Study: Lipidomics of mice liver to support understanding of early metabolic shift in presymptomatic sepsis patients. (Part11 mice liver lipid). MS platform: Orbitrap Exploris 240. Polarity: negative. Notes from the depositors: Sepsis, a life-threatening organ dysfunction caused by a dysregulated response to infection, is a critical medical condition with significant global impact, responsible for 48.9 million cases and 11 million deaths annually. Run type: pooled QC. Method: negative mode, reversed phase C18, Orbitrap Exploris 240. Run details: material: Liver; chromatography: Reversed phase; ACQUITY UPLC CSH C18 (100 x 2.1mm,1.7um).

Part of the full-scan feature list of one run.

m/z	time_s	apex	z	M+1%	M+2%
696.112	120	3.0e5	1	54	-
697.974	120	2.7e5	-	-	-
685.003	120	2.4e5	1	43	-
201.071	120	2.4e5	-	-	-
668.033	120	1.8e5	-	-	-
658.004	120	1.5e5	-	-	-
807.066	120	1.2e5	-	-	-
762.057	120	1.1e5	-	-	-
694.112	120	1.1e5	-	-	-
1125.188	120	4.6e5	1	87	70
719.091	120	4.5e5	1	56	47
623.109	120	4.3e5	1	44	87
1124.188	120	3.8e5	-	-	-
1160.163	120	3.8e5	1	85	-
720.011	120	3.7e5	1	61	73
667.116	120	3.1e5	1	51	-
203.074	120	2.2e5	-	-	-
693.035	120	2.1e5	-	-	-
596.279	120	1.9e5	-	-	-
730.039	120	1.7e5	-	-	-
616.283	120	1.7e5	-	-	-
694.223	120	1.5e5	-	-	-
743.133	120	1.3e5	-	-	-
618.058	120	1.0e5	-	-	-
227.495	120	9.8e4	-	-	-
665.155	120	8.6e4	-	-	-
635.059	120	8.2e4	-	-	-
241.057	121	4.3e5	-	-	-
224.027	121	3.4e5	-	-	-
297.047	121	2.8e5	-	-	-
225.025	121	2.8e5	-	-	-
678.254	121	2.5e5	-	-	-
561.131	121	1.8e5	1	53	-
607.137	121	1.7e5	-	-	-
664.060	121	1.5e5	-	-	-
746.240	121	1.4e5	-	-	-
952.263	121	1.2e5	-	-	-
578.277	121	1.1e5	-	-	-
709.020	121	9.3e4	-	-	-
649.090	121	9.1e4	-	-	-
